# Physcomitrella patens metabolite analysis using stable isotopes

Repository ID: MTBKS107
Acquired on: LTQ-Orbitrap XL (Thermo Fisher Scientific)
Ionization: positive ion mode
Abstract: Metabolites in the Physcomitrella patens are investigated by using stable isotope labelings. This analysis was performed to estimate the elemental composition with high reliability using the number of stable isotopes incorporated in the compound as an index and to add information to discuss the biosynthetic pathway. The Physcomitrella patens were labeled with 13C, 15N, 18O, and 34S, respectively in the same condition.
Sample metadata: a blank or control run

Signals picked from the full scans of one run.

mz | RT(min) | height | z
488.395 | 50.37 | 1.4e4 | -
378.212 | 50.37 | 1.4e4 | -
630.191 | 50.54 | 3.9e4 | -
410.239 | 50.63 | 1.9e4 | -
639.556 | 50.63 | 1.5e4 | -
628.195 | 50.67 | 1.5e5 | 1
466.265 | 50.67 | 2.1e4 | -
123.080 | 50.67 | 2.0e4 | -
338.342 | 50.67 | 1.7e4 | -
458.384 | 50.67 | 1.6e4 | -
198.411 | 50.67 | 1.6e4 | -
336.202 | 50.67 | 1.5e4 | -
282.279 | 50.72 | 1.8e4 | -
397.331 | 50.85 | 1.8e4 | -
463.131 | 50.89 | 4.9e5 | 1
445.120 | 50.89 | 1.5e5 | 1
371.101 | 50.89 | 1.2e5 | 1
480.157 | 50.89 | 8.6e4 | 1
223.064 | 50.89 | 7.7e4 | -
501.087 | 50.89 | 7.3e4 | 1
297.083 | 50.89 | 6.8e4 | -
485.113 | 50.89 | 3.6e4 | -
167.055 | 50.89 | 3.3e4 | -
241.074 | 50.93 | 1.9e4 | -
486.379 | 50.93 | 1.4e4 | -
593.158 | 51.02 | 2.6e4 | -
267.268 | 51.07 | 3.0e4 | -
641.572 | 51.11 | 3.3e4 | -
341.305 | 51.11 | 1.7e4 | -
532.348 | 51.11 | 1.5e4 | -
644.591 | 51.15 | 4.0e4 | 1
611.168 | 51.15 | 2.1e4 | -
667.177 | 51.20 | 2.5e4 | -
373.325 | 51.24 | 1.5e4 | -
1286.169 | 51.29 | 2.4e4 | -
170.096 | 51.33 | 1.4e4 | -
506.296 | 51.37 | 2.5e4 | -
432.259 | 51.37 | 2.3e4 | -
394.244 | 51.37 | 1.9e4 | -
425.399 | 51.37 | 1.7e4 | -
530.405 | 51.37 | 1.7e4 | -
556.421 | 51.37 | 1.4e4 | -
172.956 | 51.42 | 1.6e4 | -
625.577 | 51.46 | 2.8e4 | -
336.326 | 51.51 | 7.6e4 | 1
643.588 | 51.59 | 9.9e4 | -
461.330 | 51.59 | 2.3e4 | -
741.195 | 51.59 | 2.2e4 | -
642.211 | 51.59 | 1.5e4 | -
462.270 | 51.68 | 2.3e4 | -
504.281 | 51.68 | 1.7e4 | -
778.229 | 51.72 | 4.3e4 | -
546.328 | 51.72 | 1.6e4 | -
668.176 | 51.72 | 1.5e4 | 1
570.437 | 51.72 | 1.5e4 | -
280.264 | 51.77 | 6.9e5 | 1
263.237 | 51.77 | 5.1e4 | -
954.860 | 51.77 | 2.6e4 | -
448.254 | 51.77 | 2.3e4 | -
454.265 | 51.77 | 1.9e4 | -
656.226 | 51.77 | 1.7e4 | -
574.432 | 51.77 | 1.5e4 | -
616.442 | 51.77 | 1.4e4 | -
592.548 | 51.81 | 1.2e5 | 1
522.291 | 51.81 | 1.6e4 | -
534.291 | 51.81 | 1.5e4 | -
482.405 | 51.81 | 1.4e4 | -
630.174 | 51.85 | 2.7e4 | -
408.223 | 51.85 | 1.6e4 | -
390.212 | 51.89 | 1.5e4 | -
452.249 | 51.93 | 1.4e4 | -
392.228 | 52.02 | 2.5e4 | -
380.228 | 52.02 | 1.8e4 | -
666.604 | 52.11 | 9.7e4 | 1
144.982 | 52.15 | 2.8e5 | 1
776.232 | 52.15 | 1.3e5 | -
925.270 | 52.15 | 5.0e4 | 1
998.289 | 52.15 | 4.4e4 | -
354.319 | 52.15 | 4.2e4 | -
953.857 | 52.15 | 4.1e4 | -
462.306 | 52.15 | 3.0e4 | -
1287.172 | 52.15 | 2.8e4 | 1
434.275 | 52.15 | 2.6e4 | -
534.328 | 52.15 | 2.6e4 | -
478.301 | 52.15 | 2.5e4 | -
476.286 | 52.15 | 2.5e4 | -
436.254 | 52.15 | 2.4e4 | -
446.275 | 52.15 | 2.4e4 | -
508.312 | 52.15 | 2.4e4 | -
514.410 | 52.15 | 2.3e4 | -
434.239 | 52.15 | 2.2e4 | -
492.317 | 52.15 | 2.2e4 | -
182.985 | 52.15 | 2.2e4 | -
779.229 | 52.15 | 2.1e4 | -
484.400 | 52.15 | 2.1e4 | -
492.281 | 52.15 | 2.1e4 | -
548.307 | 52.15 | 2.1e4 | -
500.395 | 52.15 | 2.0e4 | -
542.442 | 52.15 | 1.9e4 | -
628.478 | 52.15 | 1.9e4 | -
438.270 | 52.15 | 1.9e4 | -
512.431 | 52.15 | 1.9e4 | -
528.426 | 52.15 | 1.9e4 | -
494.296 | 52.15 | 1.9e4 | -
556.457 | 52.15 | 1.9e4 | -
644.473 | 52.15 | 1.8e4 | -
614.484 | 52.15 | 1.8e4 | -
518.296 | 52.15 | 1.8e4 | -
468.280 | 52.15 | 1.8e4 | -
548.343 | 52.15 | 1.8e4 | -
474.306 | 52.15 | 1.8e4 | -
524.307 | 52.15 | 1.7e4 | -
516.317 | 52.15 | 1.7e4 | -
558.400 | 52.15 | 1.7e4 | -
630.458 | 52.15 | 1.6e4 | -
564.338 | 52.15 | 1.6e4 | -
488.286 | 52.15 | 1.6e4 | -
576.338 | 52.15 | 1.6e4 | -
498.415 | 52.15 | 1.6e4 | -
620.400 | 52.15 | 1.6e4 | -
586.468 | 52.15 | 1.5e4 | -
490.265 | 52.15 | 1.5e4 | -
700.536 | 52.15 | 1.5e4 | -
804.264 | 52.15 | 1.5e4 | -
588.447 | 52.15 | 1.5e4 | -
672.468 | 52.15 | 1.5e4 | -
416.264 | 52.15 | 1.5e4 | -
552.338 | 52.15 | 1.5e4 | -
562.322 | 52.15 | 1.4e4 | -
642.494 | 52.15 | 1.4e4 | -
198.408 | 52.15 | 1.4e4 | -
653.572 | 52.29 | 2.1e4 | -
509.493 | 52.38 | 1.6e4 | -
435.395 | 52.42 | 2.4e5 | 1
475.387 | 52.42 | 2.8e4 | -
498.463 | 52.42 | 2.3e4 | -
450.322 | 52.42 | 2.2e4 | -
484.447 | 52.42 | 1.9e4 | -
526.431 | 52.46 | 1.7e4 | -
474.270 | 52.46 | 1.6e4 | -
558.437 | 52.60 | 1.8e4 | -
532.312 | 52.60 | 1.8e4 | -
411.347 | 52.60 | 1.6e4 | -
391.284 | 52.82 | 3.3e5 | 1
429.240 | 52.82 | 2.4e4 | -
614.463 | 52.82 | 1.5e4 | -
430.244 | 52.82 | 1.5e4 | -
413.266 | 52.86 | 3.4e4 | -
436.342 | 52.86 | 1.7e4 | -
777.233 | 52.95 | 6.6e4 | -
406.244 | 52.95 | 2.9e4 | -
464.286 | 52.95 | 2.8e4 | -
520.312 | 52.95 | 2.5e4 | -
418.244 | 52.95 | 2.4e4 | -
522.327 | 52.95 | 2.1e4 | -
506.333 | 52.95 | 2.1e4 | -
570.473 | 52.95 | 1.8e4 | -
600.447 | 52.95 | 1.7e4 | -
502.301 | 52.95 | 1.5e4 | -
658.489 | 52.95 | 1.5e4 | -
604.406 | 52.95 | 1.5e4 | -
474.343 | 52.95 | 1.5e4 | -
672.505 | 52.95 | 1.4e4 | -
374.217 | 52.95 | 1.4e4 | -
924.270 | 52.99 | 6.9e4 | -
518.376 | 52.99 | 6.3e4 | 1
852.248 | 52.99 | 4.0e4 | -
504.360 | 52.99 | 3.6e4 | 1
490.344 | 52.99 | 2.5e4 | -
460.291 | 52.99 | 2.2e4 | -
1073.309 | 52.99 | 1.8e4 | -
598.468 | 52.99 | 1.7e4 | -
536.307 | 52.99 | 1.6e4 | -
572.452 | 52.99 | 1.6e4 | -
614.499 | 52.99 | 1.5e4 | -
482.296 | 52.99 | 1.5e4 | -
574.402 | 52.99 | 1.5e4 | -
670.525 | 52.99 | 1.4e4 | -
473.318 | 53.04 | 3.3e4 | 1
560.386 | 53.04 | 2.1e4 | -
198.414 | 53.04 | 1.6e4 | -
491.457 | 53.08 | 5.8e4 | 1
486.415 | 53.35 | 1.5e4 | -
444.405 | 53.35 | 1.4e4 | -
427.378 | 53.44 | 2.0e4 | -
514.447 | 53.62 | 1.4e4 | -
952.301 | 53.66 | 1.5e4 | -
490.301 | 53.75 | 2.5e4 | -
685.187 | 53.75 | 2.0e4 | -
878.282 | 53.75 | 1.8e4 | -
702.214 | 53.79 | 5.6e5 | 1
716.229 | 53.79 | 1.2e5 | 1
730.245 | 53.79 | 7.8e4 | 1
667.176 | 53.79 | 4.9e4 | 1
504.359 | 53.79 | 2.9e4 | -
450.270 | 53.79 | 2.8e4 | -
478.265 | 53.79 | 2.2e4 | -
707.169 | 53.79 | 2.1e4 | 1
476.326 | 53.79 | 2.1e4 | -
1072.308 | 53.79 | 2.1e4 | -
480.281 | 53.79 | 2.0e4 | -
500.431 | 53.79 | 1.8e4 | -
450.322 | 53.79 | 1.7e4 | -
600.484 | 53.79 | 1.6e4 | -
420.223 | 53.79 | 1.6e4 | -
560.343 | 53.79 | 1.5e4 | -
528.462 | 53.79 | 1.5e4 | -
616.478 | 53.79 | 1.5e4 | -
198.418 | 53.79 | 1.5e4 | -
656.510 | 53.79 | 1.4e4 | -
612.484 | 53.79 | 1.4e4 | -
568.192 | 53.83 | 9.7e4 | 1
582.207 | 53.83 | 4.1e4 | -
554.176 | 53.87 | 8.5e5 | 1
371.101 | 53.87 | 3.5e5 | 1
575.105 | 53.87 | 1.5e5 | 1
537.150 | 53.87 | 1.4e5 | 1
519.139 | 53.87 | 1.3e5 | 1
559.131 | 53.87 | 6.6e4 | 1
723.143 | 53.87 | 5.0e4 | 1
223.064 | 53.87 | 4.6e4 | -
297.082 | 53.87 | 2.7e4 | -
445.120 | 53.87 | 2.4e4 | -
562.359 | 53.87 | 1.4e4 | -
426.394 | 53.92 | 2.1e4 | -
534.370 | 53.92 | 1.8e4 | -
412.379 | 53.92 | 1.5e4 | -
520.350 | 54.00 | 1.4e4 | -
422.239 | 54.09 | 1.9e4 | -
424.254 | 54.27 | 1.6e4 | -
1000.287 | 54.36 | 2.3e4 | -
452.285 | 54.36 | 1.8e4 | -
934.640 | 54.40 | 3.8e4 | 1
630.494 | 54.40 | 1.6e4 | -
584.489 | 54.40 | 1.5e4 | -
704.193 | 54.58 | 1.8e4 | -
470.420 | 54.63 | 1.5e4 | -
256.263 | 54.67 | 9.6e4 | 1
550.322 | 54.98 | 1.6e4 | -
594.564 | 55.29 | 6.8e4 | 1
282.271 | 55.29 | 1.9e4 | -
265.253 | 55.29 | 1.8e4 | -
282.279 | 55.33 | 1.7e6 | 1
563.551 | 55.33 | 3.3e4 | 1
927.267 | 55.33 | 2.3e4 | -
853.248 | 55.33 | 2.2e4 | -
404.228 | 55.33 | 2.1e4 | -
540.462 | 55.33 | 1.6e4 | -
999.289 | 55.46 | 3.2e4 | -
1074.307 | 55.46 | 1.5e4 | -
708.512 | 55.50 | 2.5e4 | -
388.233 | 55.50 | 1.7e4 | -
418.280 | 55.50 | 1.6e4 | -
598.504 | 55.50 | 1.6e4 | -
680.481 | 55.50 | 1.5e4 | -
698.557 | 55.50 | 1.5e4 | -
198.430 | 55.50 | 1.4e4 | -
102.091 | 55.68 | 2.8e4 | -
578.354 | 55.68 | 1.8e4 | -
504.322 | 55.99 | 2.8e4 | -
614.179 | 56.26 | 4.1e4 | 1
940.283 | 56.26 | 2.2e4 | -
295.152 | 56.26 | 1.4e4 | -
496.472 | 56.30 | 1.9e4 | -
532.355 | 56.34 | 1.8e4 | -
792.244 | 56.39 | 2.1e4 | -
1086.323 | 56.39 | 1.6e4 | -
1014.303 | 56.43 | 1.9e4 | 1
369.188 | 56.48 | 1.6e4 | -
483.257 | 56.48 | 1.6e4 | -
475.376 | 56.52 | 1.7e4 | -
797.162 | 56.61 | 1.6e4 | -
864.267 | 56.66 | 8.1e4 | 1
790.248 | 56.66 | 5.8e4 | 1
938.286 | 56.66 | 4.9e4 | 1
518.339 | 56.66 | 4.5e4 | 1
694.496 | 56.66 | 2.8e4 | -
1012.305 | 56.66 | 2.5e4 | 1
425.215 | 56.66 | 2.0e4 | -
443.225 | 56.66 | 2.0e4 | -
439.230 | 56.66 | 1.8e4 | -
350.217 | 56.66 | 1.8e4 | -
455.225 | 56.66 | 1.7e4 | -
513.267 | 56.66 | 1.7e4 | -
329.157 | 56.66 | 1.6e4 | -
499.251 | 56.66 | 1.6e4 | -
481.241 | 56.66 | 1.6e4 | -
441.210 | 56.66 | 1.5e4 | -
457.241 | 56.66 | 1.5e4 | -
941.283 | 56.66 | 1.5e4 | -
471.220 | 56.66 | 1.5e4 | -
383.168 | 56.66 | 1.5e4 | -
403.194 | 56.66 | 1.5e4 | -
1087.324 | 56.66 | 1.4e4 | -
850.251 | 56.70 | 9.5e4 | 1
481.817 | 56.70 | 3.0e4 | -
244.191 | 56.75 | 2.7e4 | -
871.180 | 56.75 | 2.0e4 | 1
527.849 | 56.79 | 3.1e4 | -
490.817 | 56.84 | 1.3e5 | -
467.801 | 56.84 | 7.1e4 | -
508.828 | 56.84 | 5.1e4 | -
198.429 | 56.84 | 3.2e4 | -
167.013 | 56.87 | 6.4e5 | 1
125.986 | 56.87 | 3.7e5 | -
102.034 | 56.87 | 1.6e5 | -
226.155 | 56.87 | 9.1e4 | -
271.917 | 56.87 | 5.3e4 | -
289.889 | 56.87 | 4.0e4 | -
143.997 | 56.87 | 3.5e4 | -
158.986 | 56.87 | 2.8e4 | -
359.911 | 56.87 | 2.0e4 | -
188.645 | 56.87 | 1.8e4 | -
141.959 | 56.90 | 2.5e5 | -
